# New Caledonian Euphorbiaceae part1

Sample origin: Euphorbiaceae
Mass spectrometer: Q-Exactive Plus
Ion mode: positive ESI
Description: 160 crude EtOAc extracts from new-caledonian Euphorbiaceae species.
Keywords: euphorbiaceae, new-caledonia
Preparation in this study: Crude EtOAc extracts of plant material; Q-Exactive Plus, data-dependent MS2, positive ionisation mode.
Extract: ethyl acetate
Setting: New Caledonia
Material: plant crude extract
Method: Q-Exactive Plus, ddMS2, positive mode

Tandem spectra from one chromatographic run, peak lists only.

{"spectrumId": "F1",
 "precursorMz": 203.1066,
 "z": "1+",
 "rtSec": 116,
 "msms": [[64.0524, 16], [79.0546, 2], [84.9601, 14], [128.0621, 11], [137.0599, 3], [143.0492, 5], [143.0854, 31], [160.0517, 3], [161.0596, 5], [162.0673, 11], [171.0804, 57], [172.0845, 3], [174.0676, 18], [175.0755, 33], [180.9841, 4], [187.0715, 3], [188.0836, 13], [203.1067, 100]]}

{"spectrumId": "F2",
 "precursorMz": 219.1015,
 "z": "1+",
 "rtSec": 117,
 "msms": [[129.0700, 17], [131.0856, 29], [132.0889, 7], [141.0698, 19], [157.0647, 19], [158.0723, 9], [159.0804, 30], [160.0836, 6], [169.0646, 14], [170.0713, 7], [174.0675, 50], [175.0731, 17], [186.0674, 14], [189.0909, 100], [190.0943, 27], [201.0909, 40], [202.0945, 11], [219.1016, 38]]}

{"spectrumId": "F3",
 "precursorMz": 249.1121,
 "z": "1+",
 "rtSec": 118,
 "msms": [[121.0649, 81], [122.0683, 11], [129.0700, 20], [131.0856, 36], [143.0853, 8], [145.0645, 8], [157.0643, 17], [159.0804, 73], [161.0957, 25], [170.0715, 8], [171.0802, 17], [187.0753, 54], [189.0911, 26], [199.0750, 10], [204.0780, 37], [216.0783, 14], [231.1017, 25], [249.1116, 100]]}

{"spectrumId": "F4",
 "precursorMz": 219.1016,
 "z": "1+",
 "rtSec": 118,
 "msms": [[121.0650, 16], [129.0701, 15], [131.0854, 24], [141.0699, 18], [157.0648, 22], [158.0725, 7], [159.0804, 30], [169.0646, 13], [170.0725, 8], [174.0675, 48], [175.0750, 12], [186.0674, 13], [189.0910, 100], [190.0940, 9], [191.1068, 7], [201.0910, 41], [202.0939, 4], [219.1016, 40]]}

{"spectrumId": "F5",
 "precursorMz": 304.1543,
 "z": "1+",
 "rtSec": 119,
 "msms": [[123.0438, 1], [149.0232, 1], [208.8825, 1], [226.8946, 1], [231.0662, 1], [258.1482, 1], [286.1436, 52], [287.1466, 5], [304.1542, 100]]}

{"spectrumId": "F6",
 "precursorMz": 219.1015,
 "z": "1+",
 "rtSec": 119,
 "msms": [[63.9874, 5], [93.0702, 4], [121.0649, 100], [122.0683, 6], [129.0700, 6], [131.0855, 8], [141.0696, 5], [157.0647, 5], [159.0804, 9], [169.0643, 4], [174.0674, 15], [175.0737, 5], [189.0909, 29], [190.0943, 7], [192.9623, 4], [201.0909, 12], [202.0942, 4], [219.1013, 11]]}

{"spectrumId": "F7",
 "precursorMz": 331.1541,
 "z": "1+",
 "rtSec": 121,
 "msms": [[91.0546, 17], [119.0494, 18], [137.0597, 91], [149.0599, 18], [151.0754, 100], [157.0650, 24], [161.0599, 16], [163.0752, 26], [189.0906, 29], [195.0806, 27], [221.0958, 19], [223.0753, 15], [225.0910, 15], [227.1067, 59], [253.0862, 28], [253.1224, 32], [255.1017, 39], [285.1120, 21]]}

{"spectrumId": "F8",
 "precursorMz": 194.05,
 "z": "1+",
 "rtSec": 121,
 "msms": [[117.0338, 2], [133.0284, 97], [134.0316, 13], [137.0596, 17], [138.0627, 3], [145.0284, 6], [149.0597, 12], [150.0634, 3], [161.0232, 3], [165.0546, 18], [166.0580, 4], [177.0546, 8], [178.0260, 39], [179.0293, 7], [194.0529, 100]]}

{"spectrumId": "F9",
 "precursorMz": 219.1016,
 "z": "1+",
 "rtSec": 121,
 "msms": [[121.0649, 15], [129.0699, 14], [131.0856, 28], [134.9562, 8], [141.0699, 19], [157.0648, 19], [158.0729, 8], [159.0805, 26], [169.0646, 15], [174.0676, 48], [175.0756, 13], [186.0677, 13], [189.0910, 100], [190.0939, 8], [191.1073, 7], [192.9623, 8], [201.0910, 40], [219.1016, 50]]}

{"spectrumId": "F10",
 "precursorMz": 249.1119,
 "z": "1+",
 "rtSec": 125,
 "msms": [[121.0649, 10], [129.0699, 24], [131.0855, 39], [141.0699, 8], [143.0847, 12], [145.0647, 9], [157.0640, 14], [159.0804, 77], [161.0960, 24], [170.0723, 8], [171.0799, 14], [187.0752, 51], [189.0906, 30], [199.0753, 10], [204.0778, 35], [216.0777, 11], [231.1015, 26], [249.1119, 100]]}

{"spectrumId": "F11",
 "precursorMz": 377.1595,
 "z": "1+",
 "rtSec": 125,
 "msms": [[64.9795, 6], [71.0131, 6], [103.0543, 9], [107.0492, 32], [121.0649, 7], [125.0596, 6], [135.0440, 9], [135.0801, 9], [137.0596, 16], [149.0596, 11], [151.0389, 56], [153.0550, 7], [161.0594, 9], [163.0752, 100], [165.0546, 6], [178.0623, 27], [181.0859, 7], [196.0732, 6]]}

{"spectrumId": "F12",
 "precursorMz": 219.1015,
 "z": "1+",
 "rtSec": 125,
 "msms": [[129.0701, 16], [131.0855, 24], [134.9563, 5], [141.0699, 15], [157.0648, 18], [158.0728, 7], [159.0804, 28], [169.0644, 13], [170.0730, 6], [174.0675, 49], [175.0753, 27], [186.0677, 11], [189.0909, 100], [190.0939, 7], [191.1067, 7], [192.9624, 5], [201.0909, 41], [219.1015, 89]]}

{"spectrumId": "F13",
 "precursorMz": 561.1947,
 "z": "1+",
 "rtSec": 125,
 "msms": [[64.9693, 16], [83.0110, 3], [119.8626, 3], [159.0414, 47], [185.0423, 4], [201.0371, 11], [201.0527, 9], [218.0548, 4], [233.0789, 9], [337.1263, 34], [351.1050, 15], [365.1199, 34], [366.1282, 100], [367.1331, 12], [385.0686, 3], [531.1837, 53], [532.1850, 5], [561.1942, 17]]}

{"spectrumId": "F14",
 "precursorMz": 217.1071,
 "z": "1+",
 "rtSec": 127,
 "msms": [[55.0549, 11], [83.0496, 20], [83.0860, 4], [85.0652, 5], [87.0444, 5], [89.0237, 5], [89.0601, 7], [101.0600, 15], [111.0443, 63], [127.0755, 8], [129.0547, 9], [155.0701, 100], [156.0735, 6], [157.0108, 6], [173.0807, 40], [174.0845, 3], [199.0964, 3], [217.1068, 21]]}

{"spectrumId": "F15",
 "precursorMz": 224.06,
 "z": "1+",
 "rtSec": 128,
 "msms": [[62.0191, 24], [107.0495, 32], [108.0527, 4], [135.0441, 15], [155.9748, 6], [162.0312, 17], [163.0389, 49], [164.0425, 11], [165.0069, 4], [177.9563, 4], [179.0335, 7], [190.0260, 76], [191.0300, 22], [195.0653, 8], [207.0289, 16], [208.0365, 88], [209.0399, 19], [224.0634, 100]]}

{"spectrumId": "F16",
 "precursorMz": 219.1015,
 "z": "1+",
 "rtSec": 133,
 "msms": [[129.0699, 14], [131.0855, 25], [141.0698, 16], [157.0646, 18], [158.0725, 9], [159.0803, 27], [161.0959, 4], [169.0646, 13], [170.0721, 5], [174.0674, 44], [175.0747, 11], [186.0674, 10], [189.0908, 100], [190.0944, 7], [191.1063, 6], [192.9619, 6], [201.0908, 40], [219.1014, 40]]}

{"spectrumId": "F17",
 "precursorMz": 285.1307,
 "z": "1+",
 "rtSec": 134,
 "msms": [[55.9350, 2], [63.8875, 30], [63.8905, 4], [88.0722, 2], [111.9588, 2], [114.0915, 13], [129.9711, 3], [185.9974, 2], [229.0917, 21], [247.1023, 16], [261.0416, 2], [285.1309, 100]]}

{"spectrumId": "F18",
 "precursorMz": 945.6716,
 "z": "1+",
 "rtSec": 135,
 "msms": [[65.9428, 1], [339.1786, 1], [588.4111, 1], [606.4236, 1], [701.4955, 1], [719.5042, 1], [720.2104, 1], [833.5957, 1], [945.6721, 100]]}

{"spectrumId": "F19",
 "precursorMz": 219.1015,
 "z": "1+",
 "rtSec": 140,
 "msms": [[121.0650, 16], [129.0702, 13], [131.0857, 33], [141.0700, 17], [150.9516, 6], [157.0650, 18], [158.0724, 10], [159.0805, 31], [169.0646, 15], [174.0675, 52], [175.0751, 16], [186.0673, 12], [189.0910, 100], [190.0945, 7], [191.1066, 5], [192.9624, 7], [201.0910, 42], [219.1017, 45]]}

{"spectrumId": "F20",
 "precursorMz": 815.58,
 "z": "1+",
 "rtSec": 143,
 "msms": [[814.5781, 100], [815.5817, 95]]}

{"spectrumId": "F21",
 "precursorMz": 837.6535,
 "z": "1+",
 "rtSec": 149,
 "msms": [[96.0809, 23], [114.0915, 100], [209.1648, 88], [226.1917, 24], [227.1749, 11], [228.1592, 49], [321.2645, 9], [322.2484, 91], [339.2757, 19], [341.2427, 58], [435.3331, 48], [452.3593, 25], [454.3275, 17], [548.4175, 39], [661.4960, 25], [679.5085, 9], [774.5779, 26], [792.5916, 56]]}

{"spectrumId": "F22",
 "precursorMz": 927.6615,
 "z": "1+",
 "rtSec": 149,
 "msms": [[927.6611, 100]]}

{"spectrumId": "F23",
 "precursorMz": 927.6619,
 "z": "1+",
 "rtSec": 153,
 "msms": [[927.6614, 100]]}

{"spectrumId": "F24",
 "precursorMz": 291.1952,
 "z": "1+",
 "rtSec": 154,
 "msms": [[67.0548, 9], [79.0547, 10], [81.0703, 26], [93.0702, 11], [95.0859, 9], [105.0701, 14], [107.0858, 13], [109.0650, 18], [119.0857, 12], [121.0649, 100], [121.1012, 8], [131.0856, 10], [135.0804, 31], [145.1011, 9], [149.0958, 21], [187.0751, 13], [273.1845, 8], [291.1949, 20]]}

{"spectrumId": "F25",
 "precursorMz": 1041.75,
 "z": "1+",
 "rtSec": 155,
 "msms": [[1040.7454, 88], [1041.7478, 100]]}

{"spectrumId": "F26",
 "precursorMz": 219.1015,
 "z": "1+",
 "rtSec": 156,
 "msms": [[129.0699, 16], [131.0855, 30], [141.0698, 18], [157.0646, 17], [158.0724, 7], [159.0803, 27], [161.0963, 4], [169.0644, 12], [170.0728, 5], [174.0674, 46], [175.0751, 12], [186.0674, 14], [189.0909, 100], [190.0943, 8], [191.0701, 3], [191.1066, 7], [201.0909, 37], [219.1014, 40]]}

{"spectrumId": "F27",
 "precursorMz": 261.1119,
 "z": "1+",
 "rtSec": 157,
 "msms": [[131.0854, 6], [141.0697, 9], [157.0647, 4], [159.0804, 10], [169.0646, 10], [170.0723, 5], [174.0674, 8], [175.0749, 5], [186.0674, 13], [189.0546, 5], [189.0908, 44], [190.0944, 3], [191.1062, 5], [201.0908, 100], [202.0942, 9], [219.1013, 60], [220.1045, 5], [261.1110, 9]]}

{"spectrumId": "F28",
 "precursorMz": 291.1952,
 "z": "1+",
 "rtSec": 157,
 "msms": [[67.0548, 42], [79.0547, 39], [81.0704, 79], [91.0546, 34], [93.0703, 51], [105.0701, 38], [107.0856, 36], [109.0649, 48], [119.0856, 48], [121.0649, 57], [121.1014, 33], [131.0856, 38], [135.0803, 55], [145.1010, 43], [147.0803, 38], [149.0961, 62], [273.1850, 38], [291.1952, 100]]}

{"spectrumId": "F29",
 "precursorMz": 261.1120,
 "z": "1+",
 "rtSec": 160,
 "msms": [[131.0857, 5], [141.0695, 10], [149.0233, 3], [157.0643, 3], [158.0726, 3], [159.0800, 9], [161.0961, 3], [163.0179, 8], [169.0644, 9], [174.0675, 9], [175.0749, 5], [186.0670, 17], [189.0541, 8], [189.0907, 51], [201.0909, 100], [202.0948, 5], [219.1013, 63], [261.1099, 10]]}

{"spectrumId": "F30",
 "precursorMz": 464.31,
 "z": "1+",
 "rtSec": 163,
 "msms": [[80.0209, 1], [105.8550, 2], [114.0916, 18], [121.0646, 2], [436.4492, 2], [464.3099, 100]]}

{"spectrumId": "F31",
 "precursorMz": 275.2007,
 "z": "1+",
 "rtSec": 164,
 "msms": [[55.0549, 18], [67.0548, 24], [79.0547, 14], [81.0704, 25], [83.0860, 15], [91.0546, 38], [93.0701, 21], [95.0859, 25], [105.0702, 62], [107.0855, 21], [119.0857, 59], [131.0857, 21], [133.1012, 82], [145.1014, 22], [147.1167, 69], [159.1168, 15], [171.0805, 31], [275.2002, 100]]}

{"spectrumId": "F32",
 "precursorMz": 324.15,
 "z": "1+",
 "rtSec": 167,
 "msms": [[81.0703, 3], [121.0648, 31], [164.1408, 2], [210.7799, 3], [324.1494, 100]]}

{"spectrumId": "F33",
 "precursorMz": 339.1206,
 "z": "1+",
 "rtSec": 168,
 "msms": [[73.0962, 18], [114.0913, 100], [121.0648, 27], [177.0544, 23], [287.1285, 19]]}

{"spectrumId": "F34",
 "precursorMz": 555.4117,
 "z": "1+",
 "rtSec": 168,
 "msms": [[96.0812, 8], [113.1073, 3], [114.0915, 100], [132.1020, 2], [209.1638, 8], [227.1753, 8], [228.1591, 45], [229.1622, 2], [245.1860, 11], [322.2490, 7], [340.2592, 9], [341.2432, 18], [358.2690, 10], [453.3414, 4], [471.3532, 4]]}

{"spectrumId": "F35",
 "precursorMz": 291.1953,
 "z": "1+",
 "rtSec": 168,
 "msms": [[64.9626, 37], [81.0702, 72], [93.0702, 47], [105.0702, 45], [107.0857, 37], [109.0650, 42], [119.0855, 45], [121.0648, 94], [123.0806, 34], [131.0858, 39], [135.0804, 60], [145.1013, 47], [147.0806, 38], [149.0958, 55], [187.0752, 100], [255.1380, 33], [273.1849, 38], [291.1953, 85]]}

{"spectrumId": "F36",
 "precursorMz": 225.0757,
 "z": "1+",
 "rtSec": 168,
 "msms": [[63.9939, 6], [91.0544, 4], [109.0649, 4], [121.0648, 5], [138.0673, 10], [149.0597, 5], [153.0907, 10], [164.0466, 5], [165.0544, 12], [166.0623, 6], [179.0700, 24], [180.0414, 10], [183.0648, 6], [192.0415, 13], [195.0650, 9], [210.0520, 100], [211.0554, 6], [225.0753, 44]]}

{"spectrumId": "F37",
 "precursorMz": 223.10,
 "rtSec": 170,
 "msms": [[62.0191, 4], [155.9745, 3], [177.0907, 30], [177.9566, 2], [178.0937, 2], [195.0643, 3], [195.1014, 3], [205.0856, 100], [206.0891, 8], [223.0961, 24]]}

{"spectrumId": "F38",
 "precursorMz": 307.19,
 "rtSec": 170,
 "msms": [[55.0548, 8], [57.0340, 16], [69.0340, 6], [81.0702, 17], [83.0860, 7], [93.0700, 8], [95.0495, 7], [97.1015, 6], [107.0486, 7], [121.0649, 100], [122.0684, 8], [123.0804, 8], [125.0958, 10], [129.0719, 6], [135.0805, 7], [159.0801, 6], [289.1793, 8], [307.1891, 20]]}

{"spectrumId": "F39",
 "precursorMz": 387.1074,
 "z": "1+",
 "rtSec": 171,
 "msms": [[103.0543, 17], [114.0914, 21], [131.0491, 89], [137.0596, 20], [145.0644, 17], [147.0438, 19], [149.0594, 16], [150.0675, 34], [161.0597, 17], [162.0676, 49], [179.0335, 32], [191.0702, 85], [192.0776, 31], [207.0286, 100], [209.0440, 43], [245.0441, 18], [263.0546, 26], [337.0701, 33]]}

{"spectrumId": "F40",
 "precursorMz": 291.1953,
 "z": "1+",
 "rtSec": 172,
 "msms": [[57.0341, 29], [67.0548, 28], [79.0547, 32], [81.0703, 42], [93.0702, 38], [95.0859, 30], [105.0700, 31], [107.0857, 40], [109.0648, 72], [119.0855, 46], [121.0649, 42], [131.0856, 39], [135.0802, 100], [145.1009, 44], [147.0797, 35], [149.0960, 51], [273.1853, 34], [291.1945, 70]]}

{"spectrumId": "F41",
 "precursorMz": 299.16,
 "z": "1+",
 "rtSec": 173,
 "msms": [[60.0563, 3], [109.0646, 2], [121.0647, 6], [135.0438, 2], [137.0959, 4], [171.0802, 4], [197.0959, 8], [213.0904, 3], [225.0915, 5], [239.1430, 5], [281.1532, 100], [282.1567, 11], [299.1641, 16]]}

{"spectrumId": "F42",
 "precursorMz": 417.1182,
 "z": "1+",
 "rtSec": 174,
 "msms": [[105.0700, 9], [114.0913, 12], [131.0490, 24], [132.0569, 59], [133.0652, 13], [160.0516, 38], [161.0230, 8], [161.0595, 100], [162.0647, 4], [167.0704, 6], [175.0752, 13], [177.0542, 15], [179.0335, 6], [180.0782, 11], [191.0696, 8], [192.0779, 60], [207.0286, 31], [367.0808, 35]]}

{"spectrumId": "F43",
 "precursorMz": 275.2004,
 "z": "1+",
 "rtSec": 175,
 "msms": [[63.9862, 23], [63.9900, 30], [67.0547, 21], [81.0702, 26], [91.0546, 27], [93.0704, 26], [95.0860, 28], [105.0702, 59], [107.0857, 21], [119.0856, 58], [121.1013, 22], [131.0857, 26], [133.1012, 76], [145.1012, 21], [147.1169, 60], [159.1165, 31], [161.1324, 24], [275.2003, 100]]}

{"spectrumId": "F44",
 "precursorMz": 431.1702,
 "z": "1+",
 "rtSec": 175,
 "msms": [[114.0913, 5], [117.0700, 14], [121.0653, 4], [145.0647, 56], [154.0621, 10], [155.0605, 5], [169.0857, 5], [173.0596, 100], [174.0636, 6], [181.0857, 4], [190.0629, 6], [201.0545, 11], [205.0860, 12], [218.0572, 9], [233.0804, 43], [245.0804, 7]]}

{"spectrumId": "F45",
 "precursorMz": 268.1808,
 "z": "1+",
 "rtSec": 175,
 "msms": [[74.0969, 100], [175.1228, 14], [195.0916, 49], [196.0950, 4], [268.1805, 13]]}

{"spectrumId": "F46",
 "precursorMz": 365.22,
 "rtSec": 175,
 "msms": [[93.0702, 4], [121.0648, 100], [122.0682, 4], [125.1073, 38], [245.1644, 96], [246.1682, 6]]}

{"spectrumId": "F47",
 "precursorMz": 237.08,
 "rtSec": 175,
 "msms": [[55.9351, 23], [64.0703, 17], [169.9325, 12], [176.0466, 54], [177.0532, 8], [178.0623, 25], [183.9119, 22], [191.0337, 37], [193.0494, 35], [201.9224, 14], [203.9378, 10], [204.0414, 39], [207.0285, 45], [209.0801, 10], [213.9223, 32], [221.0437, 8], [222.0519, 100], [223.0550, 7]]}

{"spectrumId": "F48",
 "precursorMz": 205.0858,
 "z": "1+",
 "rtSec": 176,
 "msms": [[84.9601, 3], [103.0546, 2], [115.0542, 9], [117.0699, 43], [118.0735, 3], [145.0646, 100], [146.0681, 6], [155.0601, 21], [161.0596, 6], [173.0595, 62], [174.0629, 4], [190.0622, 12], [205.0858, 8]]}

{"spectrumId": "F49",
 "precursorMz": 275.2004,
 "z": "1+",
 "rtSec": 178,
 "msms": [[55.0548, 26], [57.0341, 24], [67.0547, 39], [79.0547, 24], [81.0702, 52], [91.0546, 37], [93.0702, 44], [95.0858, 37], [105.0700, 77], [107.0859, 34], [119.0855, 75], [131.0855, 25], [133.1012, 92], [145.1011, 32], [147.1167, 50], [159.1161, 29], [161.1325, 28], [275.2000, 100]]}

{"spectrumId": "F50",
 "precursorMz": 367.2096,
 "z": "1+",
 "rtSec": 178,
 "msms": [[81.0705, 3], [93.0698, 4], [95.0855, 3], [114.0913, 5], [119.9319, 3], [121.1013, 3], [149.0960, 3], [367.2104, 100]]}

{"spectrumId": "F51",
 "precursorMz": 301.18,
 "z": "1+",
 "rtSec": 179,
 "msms": [[69.0703, 1], [95.0857, 3], [107.0855, 1], [121.0647, 4], [135.0805, 1], [157.1013, 3], [159.0802, 1], [171.0801, 1], [173.0958, 2], [183.1158, 1], [185.0960, 2], [211.1116, 3], [213.0915, 1], [227.1432, 3], [265.1579, 3], [283.1689, 13], [286.0786, 1], [301.1795, 100]]}

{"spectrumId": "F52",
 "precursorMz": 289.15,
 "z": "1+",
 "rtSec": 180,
 "msms": [[92.0496, 3], [94.0654, 9], [195.0914, 100], [196.0949, 21], [289.1521, 21]]}

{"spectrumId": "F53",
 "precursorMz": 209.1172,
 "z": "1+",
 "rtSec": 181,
 "msms": [[55.0549, 32], [67.0548, 31], [69.0704, 24], [79.0547, 56], [81.0703, 45], [83.0860, 23], [93.0702, 89], [95.0495, 16], [95.0858, 100], [107.0493, 23], [107.0857, 72], [117.0700, 19], [119.0856, 17], [121.1013, 23], [135.1167, 81], [145.1010, 62], [163.1115, 45], [203.9382, 17]]}

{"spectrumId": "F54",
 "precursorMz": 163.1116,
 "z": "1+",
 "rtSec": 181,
 "msms": [[55.0185, 16], [67.0548, 16], [79.0547, 39], [81.0703, 21], [84.9601, 21], [91.0546, 16], [93.0702, 64], [95.0858, 19], [105.0701, 26], [107.0493, 20], [107.0857, 50], [117.0700, 34], [119.0856, 23], [121.0648, 19], [121.1012, 15], [135.1167, 40], [145.1010, 69], [163.1115, 100]]}

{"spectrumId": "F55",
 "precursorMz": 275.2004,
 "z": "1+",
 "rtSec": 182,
 "msms": [[55.0548, 14], [67.0548, 20], [69.0703, 17], [79.0547, 16], [81.0703, 33], [91.0546, 32], [93.0702, 26], [95.0859, 29], [105.0701, 63], [107.0857, 21], [119.0856, 52], [131.0854, 19], [133.1011, 69], [145.1011, 24], [147.1167, 62], [159.1167, 18], [161.1323, 20], [275.2001, 100]]}

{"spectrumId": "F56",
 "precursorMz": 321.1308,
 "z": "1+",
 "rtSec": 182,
 "msms": [[75.9663, 3], [76.8923, 4], [83.9386, 4], [121.0649, 20], [261.0748, 4], [263.0359, 28], [280.0512, 4], [281.0477, 33], [299.0568, 18], [321.1310, 100]]}

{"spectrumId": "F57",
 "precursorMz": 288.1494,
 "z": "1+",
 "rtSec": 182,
 "msms": [[94.0656, 9], [131.0493, 4], [147.0797, 2], [195.0914, 100], [196.0950, 7], [201.0906, 10], [288.1488, 62]]}

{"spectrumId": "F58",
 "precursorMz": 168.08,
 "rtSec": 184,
 "msms": [[95.0495, 2], [107.0857, 2], [109.0648, 3], [110.0363, 2], [111.0442, 3], [117.9595, 8], [118.9678, 2], [123.0440, 4], [125.0597, 21], [126.0682, 2], [134.9192, 3], [138.0673, 100], [139.0752, 9], [141.0543, 7], [153.0544, 99], [154.0623, 21], [168.0778, 26]]}

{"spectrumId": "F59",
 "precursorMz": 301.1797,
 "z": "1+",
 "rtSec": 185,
 "msms": [[95.0858, 7], [111.0808, 2], [119.0861, 2], [121.0647, 10], [135.0437, 2], [135.0798, 2], [149.0599, 3], [157.1012, 2], [161.0957, 10], [177.0543, 9], [185.0958, 5], [187.1127, 2], [199.1112, 2], [241.1220, 3], [265.1584, 3], [283.1688, 78], [284.1734, 10], [301.1794, 100]]}

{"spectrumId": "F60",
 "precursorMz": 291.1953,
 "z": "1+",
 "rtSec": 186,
 "msms": [[55.0549, 26], [67.0548, 27], [79.0547, 27], [81.0702, 49], [93.0702, 35], [107.0858, 29], [109.0649, 29], [119.0855, 35], [121.0650, 35], [131.0855, 28], [133.1010, 27], [135.0803, 55], [137.0593, 44], [145.1008, 31], [147.0802, 26], [149.0957, 55], [273.1826, 27], [291.1949, 100]]}

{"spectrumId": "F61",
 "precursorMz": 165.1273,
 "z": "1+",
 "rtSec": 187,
 "msms": [[67.0548, 12], [79.0547, 9], [81.0703, 33], [91.0545, 14], [93.0702, 17], [95.0858, 11], [97.0650, 6], [105.0700, 38], [107.0857, 17], [109.0648, 9], [115.9641, 16], [119.0855, 27], [121.1012, 42], [123.0805, 8], [123.1168, 7], [142.9669, 10], [147.1166, 85], [165.1272, 100]]}

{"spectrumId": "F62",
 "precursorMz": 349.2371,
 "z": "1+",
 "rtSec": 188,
 "msms": [[67.0548, 52], [69.0702, 37], [79.0546, 38], [81.0703, 100], [91.0546, 41], [93.0703, 61], [95.0857, 48], [105.0700, 48], [107.0855, 43], [109.0649, 32], [119.0859, 40], [121.0648, 33], [131.0853, 50], [133.1008, 49], [145.1013, 73], [147.1164, 49], [159.1165, 39], [275.2004, 39]]}

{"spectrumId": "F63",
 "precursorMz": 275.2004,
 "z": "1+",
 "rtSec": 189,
 "msms": [[69.0703, 31], [79.0546, 27], [81.0704, 44], [91.0546, 51], [93.0704, 38], [95.0859, 32], [105.0700, 86], [107.0856, 38], [119.0856, 80], [131.0854, 28], [133.1010, 99], [135.0802, 24], [145.1003, 35], [147.1166, 86], [159.1166, 26], [161.1325, 24], [171.0803, 23], [275.1999, 100]]}

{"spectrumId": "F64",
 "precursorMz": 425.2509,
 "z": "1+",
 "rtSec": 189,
 "msms": [[55.0548, 3], [109.1017, 4], [114.0915, 11], [121.0650, 5], [282.2419, 4], [425.2503, 100]]}

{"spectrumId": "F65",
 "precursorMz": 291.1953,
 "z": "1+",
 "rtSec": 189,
 "msms": [[55.0549, 39], [57.0341, 35], [67.0547, 42], [79.0545, 36], [81.0703, 60], [93.0703, 47], [95.0859, 39], [105.0701, 38], [107.0858, 48], [119.0855, 62], [121.0648, 74], [131.0854, 46], [135.0804, 64], [145.1008, 55], [147.0802, 34], [149.0959, 80], [273.1835, 45], [291.1953, 100]]}

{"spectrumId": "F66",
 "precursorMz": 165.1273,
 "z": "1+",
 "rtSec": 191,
 "msms": [[67.0548, 17], [79.0547, 12], [81.0704, 39], [91.0546, 17], [93.0702, 20], [95.0858, 15], [97.0650, 9], [105.0701, 40], [107.0858, 22], [109.0650, 11], [115.9642, 30], [119.0856, 33], [121.1012, 46], [123.0802, 9], [123.1167, 9], [142.9668, 24], [147.1167, 82], [165.1272, 100]]}

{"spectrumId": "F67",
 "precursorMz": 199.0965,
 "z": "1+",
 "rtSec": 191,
 "msms": [[64.0840, 4], [74.0968, 4], [125.0597, 18], [126.0678, 3], [128.9507, 4], [135.9452, 2], [139.0753, 3], [153.0544, 15], [155.0703, 3], [168.0779, 100], [169.0494, 8], [169.0843, 8], [183.0650, 14], [184.0728, 26], [199.0963, 34]]}

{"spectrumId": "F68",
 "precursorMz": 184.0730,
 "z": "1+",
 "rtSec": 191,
 "msms": [[113.9638, 4], [123.0442, 4], [141.0545, 17], [154.0252, 3], [155.0702, 5], [169.0493, 100], [170.0532, 4], [184.0728, 95]]}

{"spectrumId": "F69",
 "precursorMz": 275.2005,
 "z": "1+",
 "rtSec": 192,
 "msms": [[55.0549, 22], [67.0547, 33], [69.0704, 25], [79.0546, 30], [81.0702, 50], [91.0544, 49], [93.0701, 45], [95.0858, 38], [105.0700, 77], [107.0856, 50], [119.0855, 82], [121.1012, 24], [131.0854, 29], [133.1010, 97], [145.1010, 36], [147.1166, 70], [159.1167, 31], [275.2000, 100]]}

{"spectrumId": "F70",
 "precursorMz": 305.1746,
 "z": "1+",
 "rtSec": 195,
 "msms": [[55.0548, 1], [67.0548, 1], [81.0704, 2], [93.0706, 1], [121.0655, 2], [121.1014, 9], [134.9556, 4], [150.9515, 2], [151.0388, 64], [177.0552, 2], [189.0920, 2], [201.0911, 10], [269.1539, 2], [305.1750, 100]]}

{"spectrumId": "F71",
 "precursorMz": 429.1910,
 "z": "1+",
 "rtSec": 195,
 "msms": [[166.0625, 30], [181.0857, 39], [306.1242, 26], [321.1122, 26], [322.1199, 30], [337.1423, 35], [349.1427, 26], [350.1133, 28], [353.1382, 66], [354.1423, 30], [365.1383, 100], [366.1444, 36], [368.1613, 58], [369.1264, 22], [380.1605, 32], [381.1313, 87], [382.1361, 34], [411.1795, 38]]}

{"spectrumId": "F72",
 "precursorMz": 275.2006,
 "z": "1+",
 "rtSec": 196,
 "msms": [[67.0547, 32], [69.0703, 24], [79.0546, 24], [81.0703, 39], [91.0546, 51], [93.0702, 27], [95.0859, 37], [105.0701, 85], [107.0858, 31], [119.0856, 77], [121.1014, 25], [131.0852, 40], [133.1012, 100], [145.1009, 44], [147.1168, 87], [159.1166, 23], [161.1326, 25], [275.2002, 100]]}

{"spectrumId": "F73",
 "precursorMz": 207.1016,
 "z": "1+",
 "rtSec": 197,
 "msms": [[67.0548, 16], [69.0704, 15], [79.0547, 15], [83.0860, 20], [91.0546, 25], [93.0703, 14], [105.0703, 22], [107.0494, 50], [109.0286, 100], [115.9639, 24], [121.0649, 14], [133.1014, 25], [143.0858, 16], [161.0959, 52], [171.0804, 15], [184.9693, 38], [189.0907, 39], [207.1012, 14]]}

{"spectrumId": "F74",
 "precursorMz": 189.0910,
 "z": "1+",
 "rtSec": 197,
 "msms": [[55.0185, 12], [67.0548, 26], [79.0546, 12], [91.0545, 28], [95.0494, 10], [105.0701, 13], [107.0492, 36], [109.0285, 22], [123.0438, 16], [129.0697, 10], [133.1009, 25], [143.0853, 42], [147.0436, 15], [147.0803, 11], [153.0692, 14], [161.0959, 62], [171.0801, 43], [189.0908, 100]]}
